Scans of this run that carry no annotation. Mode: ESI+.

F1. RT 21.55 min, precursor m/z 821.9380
mz,intensity
820.420,7
819.328,12
804.303,33
803.381,100
802.698,22
669.577,4
549.250,11
527.141,7

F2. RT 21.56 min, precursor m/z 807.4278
mz,intensity
790.308,6
789.293,9
734.269,15
733.272,35
654.315,22
653.177,56
529.087,27
528.067,65
527.130,100
510.092,6
509.087,22
453.112,11
435.230,11
374.009,15
373.014,52
358.206,8
357.060,30
339.060,12
337.167,12
335.268,6
210.988,19
173.050,9

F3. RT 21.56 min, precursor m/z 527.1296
mz,intensity
510.150,3
509.244,6
491.192,3
454.932,7
454.107,13
453.200,32
435.084,10
373.178,7
355.110,10
247.007,9
211.037,3
173.885,4
172.925,100
154.966,26

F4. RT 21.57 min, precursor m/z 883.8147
mz,intensity
881.387,4
867.428,27
866.207,60
865.374,30
864.647,14
849.283,5
846.423,5
788.014,4
688.027,5
632.263,4
611.336,13
593.169,7
592.054,100
591.166,90
526.982,25
524.958,14
524.222,18
523.168,5
504.113,3
371.337,4
246.898,62
215.147,4

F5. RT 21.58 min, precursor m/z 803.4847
mz,intensity
729.216,5
721.224,6
691.191,6
665.200,6
631.390,6
528.104,25
527.043,100
525.110,4
523.116,5
509.073,5
453.037,8
435.165,3
373.013,12
333.222,11
277.170,4
275.102,6
246.950,5
211.012,5
172.982,6

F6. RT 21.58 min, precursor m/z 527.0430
mz,intensity
508.919,8
454.169,12
453.066,44
435.199,16
372.984,12
354.993,16
337.258,6
246.985,20
228.881,5
172.920,100
154.973,31

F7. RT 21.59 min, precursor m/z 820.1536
mz,intensity
818.307,28
817.395,44
803.235,65
802.184,58
801.160,100
800.059,15
784.738,5
782.881,7
757.333,5
740.965,5
668.318,9
667.419,8
647.595,7
550.511,5
549.478,11
528.181,23
527.085,37
521.304,4
406.103,4
352.970,7
343.154,9
341.359,8

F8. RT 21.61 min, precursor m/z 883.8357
mz,intensity
866.254,25
864.973,46
863.868,6
611.159,9
592.164,33
591.044,100
525.187,3
247.060,7

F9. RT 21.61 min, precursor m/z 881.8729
mz,intensity
879.929,60
865.213,90
864.121,13
863.191,22
862.184,14
822.281,11
819.313,15
807.330,24
765.418,11
740.098,13
694.871,12
638.855,10
607.262,14
591.062,100
580.446,8
579.448,18
528.095,12
525.576,17
482.151,19
478.830,8
283.019,12
247.184,9

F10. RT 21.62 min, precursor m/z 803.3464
mz,intensity
729.158,5
721.252,7
691.292,5
665.229,4
632.333,4
631.421,8
528.183,26
527.051,100
525.140,6
523.134,7
509.238,6
453.059,9
435.163,3
372.974,11
333.190,10
277.160,3
275.210,4
247.005,4
210.980,5
172.965,6

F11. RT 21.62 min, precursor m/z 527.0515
mz,intensity
509.126,9
454.085,6
453.092,43
435.119,13
373.090,11
355.036,15
246.949,18
228.878,3
172.903,100
155.033,28
111.094,3

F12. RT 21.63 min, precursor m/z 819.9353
mz,intensity
817.515,45
804.561,5
803.291,39
802.131,54
801.057,89
800.220,29
747.241,6
740.440,4
668.404,14
667.403,48
550.298,4
549.285,14
547.357,5
528.008,31
527.081,100
524.456,4
521.120,8
519.124,5
452.855,11
435.203,4
434.381,4
367.007,5

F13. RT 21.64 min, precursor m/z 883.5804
mz,intensity
866.245,18
865.230,30
864.554,18
611.271,15
592.085,29
591.029,100
524.825,6
246.911,10

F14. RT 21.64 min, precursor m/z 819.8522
mz,intensity
818.273,16
817.225,31
804.175,6
803.268,31
802.180,33
801.121,65
800.340,31
741.264,4
740.489,3
668.291,13
667.367,48
549.337,9
548.285,3
529.191,4
528.129,19
527.068,100
524.078,3
523.381,5
453.169,11
406.112,5

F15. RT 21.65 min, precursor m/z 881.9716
mz,intensity
879.716,20
865.081,12
864.217,8
863.287,9
845.194,6
844.277,4
727.567,5
632.242,4
591.087,100
589.154,4
584.393,4
579.278,9
555.602,4
523.190,5
495.735,3
436.887,4
397.757,4
375.369,4
281.876,5
246.959,5

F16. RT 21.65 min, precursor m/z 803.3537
mz,intensity
729.165,5
721.186,9
691.110,5
665.088,6
631.415,6
528.210,21
527.144,100
525.215,6
524.199,3
523.155,9
509.228,6
453.108,9
373.057,11
333.169,10
277.189,3
275.234,5
246.969,5
210.971,4
172.875,7

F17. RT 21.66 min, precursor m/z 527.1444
mz,intensity
509.014,10
454.237,9
453.048,50
435.141,21
373.059,13
355.114,11
337.109,3
248.020,4
247.014,27
228.960,4
172.943,100
154.904,25

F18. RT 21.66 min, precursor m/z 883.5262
mz,intensity
866.173,6
865.273,30
864.635,21
863.696,7
611.222,15
592.026,11
591.031,100
525.142,4
524.419,3
246.954,8

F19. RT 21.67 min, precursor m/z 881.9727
mz,intensity
880.460,14
879.669,26
865.668,7
865.008,43
863.524,7
862.869,21
862.062,10
847.244,9
845.445,7
833.897,6
804.892,11
666.705,9
656.045,5
609.247,8
593.441,8
591.129,100
579.225,6
481.412,5
469.253,4
291.084,4
268.287,9
247.065,4

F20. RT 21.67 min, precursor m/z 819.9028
mz,intensity
817.303,9
803.317,37
802.403,21
801.366,24
800.654,46
799.683,7
729.377,3
668.367,14
667.359,50
528.194,22
527.055,100
524.742,7
523.684,5
453.120,13
247.017,8

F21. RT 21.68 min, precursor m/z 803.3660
mz,intensity
729.103,5
721.096,8
691.127,5
665.202,4
631.377,6
528.244,18
527.101,100
525.119,9
524.178,4
523.068,9
509.137,4
453.090,7
435.241,3
373.071,12
333.074,10
275.170,5
247.040,7
210.934,4
173.006,6

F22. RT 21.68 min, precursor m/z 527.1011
mz,intensity
509.067,10
491.075,4
454.150,8
453.089,41
436.080,4
435.155,16
373.008,21
355.977,5
355.024,17
248.078,7
246.973,32
172.897,100
155.023,31

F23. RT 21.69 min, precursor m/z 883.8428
mz,intensity
866.252,14
865.237,38
864.349,7
611.164,33
592.136,27
591.191,100
524.733,8
247.027,16

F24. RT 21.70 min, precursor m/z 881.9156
mz,intensity
879.912,100
865.403,27
864.240,21
863.129,45
861.910,12
807.279,21
622.969,15
608.551,28
607.478,17
591.185,80
589.148,48
538.627,16
529.359,13
527.302,17
502.421,17
490.897,12
431.227,13
408.420,17
311.276,14
250.043,12
247.148,12
219.111,13

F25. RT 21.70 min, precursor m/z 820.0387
mz,intensity
817.418,10
803.312,21
802.283,13
801.478,41
800.485,50
747.496,3
729.285,8
668.418,15
667.408,57
528.106,47
527.103,100
524.264,5
453.141,12
246.836,5

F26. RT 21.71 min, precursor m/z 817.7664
mz,intensity
815.375,3
801.359,16
800.342,15
799.211,100
740.413,4
739.553,6
527.103,6
475.194,4
457.229,3

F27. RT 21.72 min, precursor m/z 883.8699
mz,intensity
866.177,11
865.274,31
864.576,9
863.892,6
731.492,3
611.215,50
592.084,17
591.108,100
525.081,4
524.319,7
246.966,21

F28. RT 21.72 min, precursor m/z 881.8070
mz,intensity
879.745,62
864.400,45
863.253,100
862.251,22
819.330,22
806.973,21
805.607,27
785.826,26
758.028,19
724.830,20
678.936,21
659.391,23
649.986,19
606.377,29
591.103,43
589.191,47
580.884,32
550.660,19
525.284,25
497.747,22
283.209,44
247.113,20

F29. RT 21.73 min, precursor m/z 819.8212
mz,intensity
817.387,4
803.311,9
802.302,11
801.554,25
800.777,38
799.856,14
747.195,4
729.375,4
667.370,59
528.224,40
527.066,100
453.148,10

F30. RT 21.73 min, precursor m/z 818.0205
mz,intensity
816.202,3
815.422,13
802.210,4
801.149,24
800.505,15
799.313,100
797.263,5
739.481,10
527.288,12
457.288,3
434.137,3
380.239,3

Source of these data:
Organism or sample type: Natronocalculus amylovorans
Instrument: LTQ XL
Study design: Intact polar lipids of halo(alkali)philic archaea from hypersaline lakes were profiled, one run per strain. The design is a survey of lipid composition across species, with no experimental treatment.
Material: archaeal biomass lipid extract
Setting: hypersaline lake isolate
Study: Lipidome of archaea From Hypersaline Lakes2
Accession: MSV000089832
